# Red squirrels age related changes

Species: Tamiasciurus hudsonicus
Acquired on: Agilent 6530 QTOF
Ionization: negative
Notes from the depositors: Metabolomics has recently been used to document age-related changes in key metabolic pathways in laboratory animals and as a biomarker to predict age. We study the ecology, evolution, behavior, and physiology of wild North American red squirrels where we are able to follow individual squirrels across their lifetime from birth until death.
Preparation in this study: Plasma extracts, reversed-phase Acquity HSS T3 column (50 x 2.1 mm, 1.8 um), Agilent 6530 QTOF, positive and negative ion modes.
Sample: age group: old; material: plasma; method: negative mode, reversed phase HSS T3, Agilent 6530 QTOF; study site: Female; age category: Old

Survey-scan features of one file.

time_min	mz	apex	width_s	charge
24.02	806.602	1.3e3	3	-
24.02	316.918	1.3e3	5	-
24.03	950.490	2.2e3	8	1
24.03	383.353	2.1e3	4	1
24.03	376.927	2.0e3	3	-
24.03	439.414	1.4e3	2	-
24.03	219.954	1.3e3	16	-
24.03	452.189	1.2e3	4	-
24.03	456.219	1.2e3	5	-
24.03	159.979	1.2e3	10	-
24.04	163.897	4.5e3	4	-
24.04	231.931	4.3e3	31	-
24.04	119.908	3.2e3	4	-
24.04	428.186	2.1e3	4	1
24.04	134.865	1.8e3	5	-
24.04	136.895	1.6e3	5	-
24.04	207.923	1.5e3	5	-
24.04	148.933	1.3e3	4	-
24.04	187.941	1.2e3	21	-
24.05	898.559	2.6e3	3	1
24.07	873.514	1.6e3	7	-
24.07	884.541	2.6e3	6	-
24.07	807.526	1.9e3	6	1
24.07	836.542	1.5e3	5	1
24.07	570.466	1.3e3	5	-
24.08	580.495	4.3e3	3	1
24.08	820.567	1.8e3	3	-
24.09	501.453	4.2e3	4	1
24.09	507.273	2.9e3	15	1
24.09	687.545	2.2e3	4	-
24.09	681.531	1.5e3	6	-
24.10	864.537	1.5e3	6	-
24.10	821.560	1.5e3	6	-
24.11	833.519	8.1e3	17	1
24.11	877.528	2.5e3	6	1
24.11	386.236	1.8e3	24	1
24.11	610.506	1.5e3	4	-
24.11	863.556	1.5e3	14	-
24.12	883.539	5.8e3	6	-
24.12	805.526	4.1e3	6	1
24.12	945.513	1.4e3	6	1
24.12	895.503	1.4e3	5	1
24.12	942.544	2.0e3	4	1
24.13	102.943	1.4e3	8	-
24.13	712.633	1.2e3	5	-
24.14	812.545	7.8e3	4	1
24.14	163.897	2.5e3	4	-
24.14	119.908	1.9e3	4	-
24.14	880.534	1.5e3	3	1
24.15	986.535	3.2e3	3	1
24.15	362.945	3.1e3	4	1
24.15	908.521	2.5e3	3	1
24.15	348.949	1.7e3	4	-
24.15	710.594	1.3e3	4	-
24.15	242.943	1.2e3	10	-
24.16	980.516	1.3e3	3	1
24.17	936.514	2.1e3	5	-
24.17	856.537	1.7e3	3	-
24.17	778.518	1.4e3	4	1
24.18	491.360	7.7e3	19	1
24.18	598.505	6.0e3	3	1
24.19	568.495	6.2e3	4	1
24.20	982.749	7.4e3	5	1
24.20	487.258	6.6e3	3	1
24.20	407.315	6.5e3	4	1
24.20	786.509	5.4e3	4	1
24.20	468.255	4.2e3	4	1
24.20	700.494	1.4e3	3	1
24.22	742.535	1.5e3	5	-
24.22	685.524	1.3e3	4	1
24.23	720.498	4.0e3	3	1
24.23	806.501	1.6e3	5	1
24.23	452.277	1.2e3	14	1
24.24	773.581	7.0e3	5	1
24.24	732.500	1.5e3	3	1
24.24	255.232	1.3e3	10	-
24.25	722.667	4.3e3	13	1
24.25	859.524	1.2e3	17	-
24.26	936.517	2.8e3	4	1
24.27	173.957	4.6e3	7	-
24.27	930.505	1.3e3	5	1
24.27	841.558	1.2e3	3	-
24.27	538.297	3.7e3	3	1
24.27	494.271	3.1e3	4	1
24.27	231.931	3.1e3	10	-
24.27	163.898	1.9e3	9	-
24.27	348.944	1.5e3	3	-
24.27	838.562	1.5e3	5	1
24.27	119.909	1.3e3	5	-
24.27	171.945	1.2e3	7	-
24.28	433.329	5.1e3	4	1
24.28	900.575	2.9e3	5	1
24.28	362.946	2.4e3	10	1
24.28	513.275	1.9e3	4	1
24.28	956.517	1.6e3	10	-
24.29	776.545	4.8e3	5	1
24.29	884.520	2.6e3	9	-
24.29	203.973	2.1e3	10	-
24.29	159.947	1.5e3	13	-
24.30	173.959	4.4e3	6	-
24.30	962.535	3.7e3	5	1
24.30	812.526	2.9e3	5	1
24.30	912.507	1.5e3	11	1
24.32	741.531	1.6e3	5	-
24.35	840.533	5.9e3	5	1
24.35	806.506	1.6e3	7	-
24.36	918.549	6.7e3	5	1
24.36	866.551	2.0e3	4	1
24.36	944.561	2.0e3	3	1
24.36	986.536	1.3e3	4	1
24.37	698.911	1.8e3	15	-
24.37	226.978	1.6e3	68	-
24.37	102.945	1.4e3	11	-
24.37	920.562	4.3e3	3	1
24.37	843.546	2.6e3	5	1
24.38	770.514	3.9e3	5	1
24.39	814.560	6.7e3	8	1
24.40	555.442	2.0e3	6	1
24.42	708.498	1.6e3	5	1
24.42	644.547	1.9e3	4	-
24.42	727.518	1.5e3	4	1
24.43	485.458	1.7e3	3	1
24.43	964.736	1.2e3	8	1
24.44	710.509	1.4e3	4	-
24.44	614.535	1.3e3	4	1
24.45	734.513	3.7e3	3	1
24.45	888.525	1.5e3	4	-
24.49	722.512	7.2e3	4	1
24.49	752.526	1.4e3	8	-
24.50	782.498	1.2e3	4	1
24.52	231.932	2.4e3	11	-
24.52	938.532	2.4e3	4	1
24.52	860.524	1.6e3	4	-
24.52	439.416	1.4e3	4	1
24.53	421.328	1.4e3	4	-
24.53	988.549	1.3e3	4	1
24.54	920.564	7.9e3	3	1
24.54	842.548	7.7e3	4	1
24.54	353.342	3.8e3	4	1
24.54	864.575	2.1e3	3	1
24.54	147.927	1.5e3	11	-
24.55	129.936	6.5e3	12	-
24.55	203.972	1.5e3	14	-
24.55	148.926	1.2e3	3	-
24.56	791.559	1.6e3	4	-
24.57	776.526	4.7e3	4	1
24.59	786.565	2.1e3	5	1
24.59	744.546	1.4e3	7	-
24.60	768.551	1.6e3	5	-
24.61	834.557	2.4e3	4	-
24.61	888.526	1.5e3	3	-
24.62	958.534	1.3e3	8	1
24.64	964.552	2.4e3	6	1
24.64	902.591	2.2e3	7	1
24.64	163.898	1.4e3	12	-
24.65	159.946	1.7e3	5	-
24.67	843.580	5.7e3	5	1
24.67	864.576	4.5e3	6	1
24.67	598.499	3.9e3	3	1
24.67	132.868	2.6e3	23	-
24.67	526.278	2.2e3	3	-
24.67	421.227	4.6e3	6	-
24.67	473.401	4.2e3	2	1
24.67	134.892	3.6e3	6	-
24.67	504.255	3.4e3	5	1
24.67	128.950	3.2e3	6	-
24.67	512.282	2.7e3	6	-
24.67	134.866	2.7e3	32	-
24.67	739.513	2.3e3	7	-
24.67	906.599	2.3e3	5	-
24.67	507.272	2.2e3	5	-
24.67	920.567	2.0e3	5	1
24.67	911.570	1.4e3	6	-
24.67	377.271	1.4e3	6	-
24.67	118.925	1.2e3	11	-
24.67	982.743	1.2e3	5	1
24.68	101.935	6.5e3	6	-
24.68	808.520	6.2e3	5	1
24.68	337.206	4.5e3	5	1
24.68	798.605	4.4e3	5	1
24.68	179.056	4.1e3	5	-
24.68	744.552	3.9e3	5	1
24.68	307.195	3.8e3	7	1
24.68	714.513	3.6e3	5	-
24.68	755.541	3.5e3	5	1
24.68	323.220	3.2e3	5	1
24.68	788.540	3.0e3	5	1
24.68	845.551	2.8e3	4	-
24.68	293.179	2.6e3	5	-
24.68	800.567	2.5e3	5	1
24.68	351.251	2.4e3	5	-
24.68	386.237	2.0e3	6	-
24.68	771.535	1.9e3	6	-
24.68	431.192	1.9e3	5	-
24.68	807.559	1.7e3	5	-
24.68	411.385	1.6e3	4	-
24.68	716.536	1.5e3	3	1
24.68	500.297	1.4e3	5	1
24.68	349.233	1.3e3	4	-
24.68	599.317	1.2e3	4	-
24.68	518.288	1.2e3	7	-
24.69	486.278	7.5e3	4	1
24.69	465.305	6.6e3	5	1
24.69	857.523	5.8e3	4	1
24.69	883.537	4.7e3	5	-
24.69	738.513	4.4e3	5	1
24.69	255.232	3.9e3	4	1
24.69	110.976	3.8e3	5	-
24.69	621.305	3.5e3	4	1
24.69	279.233	3.4e3	4	-
24.69	283.264	3.4e3	4	1
24.69	734.515	3.2e3	4	1
24.69	102.936	3.2e3	5	-
24.69	477.304	2.4e3	5	-
24.69	194.925	2.2e3	6	-
24.69	796.526	2.1e3	3	1
24.69	180.899	2.0e3	5	-
24.69	281.248	2.0e3	4	-
24.69	225.062	1.9e3	6	-
24.69	347.220	1.8e3	5	-
24.69	705.392	1.7e3	4	1
24.69	916.620	1.6e3	5	1
24.69	478.301	1.5e3	4	-
24.69	180.972	1.4e3	9	-
24.69	595.290	1.3e3	5	-
24.69	890.455	1.3e3	6	-
24.69	393.166	1.3e3	6	-
24.69	705.542	1.3e3	5	-
24.69	571.291	1.2e3	4	-
24.69	427.165	1.2e3	4	-
24.69	531.269	1.2e3	4	-
24.70	768.550	7.8e3	10	1
24.70	557.458	6.1e3	4	1
24.70	192.929	6.0e3	5	-
24.70	832.533	4.7e3	4	-
24.70	736.527	3.9e3	5	1
24.70	625.446	3.6e3	4	1
24.70	762.517	3.0e3	6	-
24.70	190.928	2.6e3	5	-
24.70	148.930	2.6e3	6	-
24.70	194.923	2.4e3	6	-
24.70	403.164	1.9e3	5	-
24.70	530.273	1.9e3	5	-
24.70	761.541	1.7e3	6	-
24.70	907.604	1.7e3	5	-
24.70	705.551	1.6e3	6	1
24.70	411.243	1.5e3	4	-
24.70	142.929	1.2e3	7	-
24.71	119.036	6.0e3	6	-
24.71	868.566	2.8e3	5	1
24.71	760.528	2.6e3	5	1
24.71	751.540	2.4e3	6	-
24.71	483.276	2.1e3	4	-
24.71	691.534	2.1e3	6	-
24.71	136.897	2.0e3	5	-
24.71	391.288	1.9e3	7	-
24.72	870.448	3.4e3	4	-
24.72	654.566	3.3e3	4	1
24.72	596.526	3.0e3	5	-
24.72	98.939	2.9e3	6	-
24.72	872.449	2.0e3	3	-
24.72	566.249	1.7e3	6	1
24.72	591.461	1.7e3	3	1
24.72	946.578	1.5e3	5	1
24.72	552.268	1.5e3	7	1
24.72	562.296	3.7e3	6	1
24.72	221.946	2.5e3	6	-
24.72	909.576	1.7e3	4	-
24.72	836.567	1.7e3	7	1
24.72	513.284	1.5e3	6	-
24.72	576.278	1.2e3	5	-
24.73	738.621	2.7e3	6	1
24.73	618.523	2.2e3	4	-
24.73	851.625	1.6e3	6	-
24.73	690.512	1.4e3	4	-
24.73	207.966	1.2e3	6	-
24.76	922.579	4.8e3	4	1
24.77	884.560	5.1e3	4	-
24.77	844.565	4.8e3	5	1
24.78	806.550	4.8e3	4	1
24.82	596.526	7.0e3	4	1
24.82	914.519	1.9e3	6	1
24.83	820.549	7.4e3	6	-
24.84	808.515	3.4e3	4	1
24.85	812.581	4.3e3	6	1
24.85	964.550	1.3e3	5	-
24.86	791.548	4.5e3	5	-
24.87	801.611	5.7e3	5	-
24.88	102.942	1.2e3	4	-
24.90	173.929	7.8e3	10	-
24.90	788.581	6.9e3	5	1
24.91	774.543	5.1e3	5	1
24.91	890.523	1.8e3	7	1
24.91	171.944	1.2e3	10	-
24.92	940.550	2.8e3	7	1
24.92	515.289	2.4e3	4	1
24.93	435.346	6.7e3	4	1
24.93	496.286	5.1e3	4	-
24.93	497.300	2.0e3	4	-
24.93	934.534	1.4e3	7	1
24.93	817.601	1.4e3	3	-
24.93	102.946	1.3e3	7	-
24.93	540.313	4.4e3	4	1
24.93	863.551	2.1e3	7	-
24.93	864.540	1.3e3	7	1
24.93	180.973	1.3e3	14	-
24.94	824.581	1.8e3	4	1
24.95	802.570	1.7e3	8	1
24.96	115.956	1.4e3	13	-
24.97	203.972	2.2e3	12	-
24.97	827.623	1.8e3	5	-
24.97	348.953	1.7e3	7	-
24.98	231.931	3.1e3	13	-
24.98	159.947	1.9e3	21	-
24.98	906.588	1.8e3	5	1
24.98	85.947	1.2e3	20	-
24.98	173.958	5.2e3	6	-
24.98	362.946	3.2e3	8	-
24.98	134.890	1.4e3	10	-
24.99	868.565	7.9e3	5	1
24.99	936.552	2.0e3	5	1
25.00	964.543	1.5e3	7	-
25.01	858.537	2.9e3	4	1
25.01	119.908	2.4e3	8	-
25.01	393.374	1.3e3	4	-
25.02	789.612	4.9e3	5	-
25.02	163.897	3.3e3	8	-
25.02	751.549	2.0e3	4	1
25.02	836.580	1.3e3	5	1
25.03	174.955	4.2e3	37	-
25.03	882.606	1.6e3	6	-
25.03	966.562	1.4e3	3	1
25.03	171.944	1.3e3	7	-
25.03	898.579	5.0e3	4	1
25.03	814.597	4.3e3	4	1
25.03	990.566	1.8e3	3	1
25.03	117.928	1.3e3	14	-
25.04	147.927	1.7e3	21	-
25.04	912.552	1.3e3	4	1
25.05	712.529	6.0e3	4	-
25.05	842.591	5.6e3	7	1
25.05	753.555	1.4e3	5	-
25.06	748.529	6.4e3	4	1
25.06	940.537	1.8e3	5	1
25.07	727.546	5.8e3	4	1
25.08	774.543	4.0e3	5	1
25.10	672.578	6.6e3	5	1
25.10	754.540	4.1e3	5	1
25.10	626.572	2.0e3	4	1
25.10	914.474	1.5e3	4	1
25.13	762.543	6.7e3	5	1
25.13	818.575	2.0e3	6	-
25.13	776.560	1.2e3	7	1
25.14	816.555	1.4e3	5	1
25.14	890.475	1.2e3	3	1
25.15	712.528	6.4e3	5	1
25.15	642.568	4.5e3	5	1
25.15	581.526	1.5e3	5	1
25.18	780.556	1.6e3	5	1
25.18	917.541	1.6e3	14	-
25.18	842.464	1.4e3	4	1
25.19	750.545	5.4e3	7	1
25.19	825.463	1.2e3	4	1
25.20	134.889	1.4e3	5	-
25.21	916.540	2.9e3	14	-
25.21	810.527	2.8e3	5	1
25.21	654.566	2.2e3	5	1
25.21	103.937	1.3e3	9	-
25.22	899.583	7.5e3	10	1
25.22	842.591	3.7e3	5	1
25.22	147.927	1.8e3	9	-
25.22	756.554	1.3e3	13	1
25.23	960.551	1.7e3	9	1
25.23	102.946	1.5e3	2	-
25.23	381.375	1.3e3	4	-
25.24	922.580	1.5e3	10	1
25.24	828.575	1.4e3	12	-
25.25	793.556	2.9e3	3	1
25.25	349.250	2.3e3	16	1
25.25	948.593	2.2e3	5	1
25.25	870.580	1.6e3	6	1
25.25	860.541	1.4e3	5	-
25.25	180.972	1.3e3	11	-
25.26	764.566	1.9e3	5	1
25.27	966.566	3.2e3	9	1
25.27	788.579	1.2e3	5	1
25.28	888.560	3.5e3	12	1
25.28	700.527	1.5e3	6	1
25.28	770.569	1.7e3	7	1
25.28	808.560	1.3e3	4	1
25.29	802.589	2.2e3	5	1
25.29	769.557	1.9e3	7	-
25.29	171.944	1.6e3	18	-
25.30	859.596	3.2e3	3	-
25.30	926.603	1.6e3	5	-
25.30	914.562	1.4e3	5	-
25.30	942.557	1.3e3	5	1
25.32	231.931	2.8e3	59	-
25.32	85.947	1.3e3	12	-
25.32	467.450	1.2e3	4	1
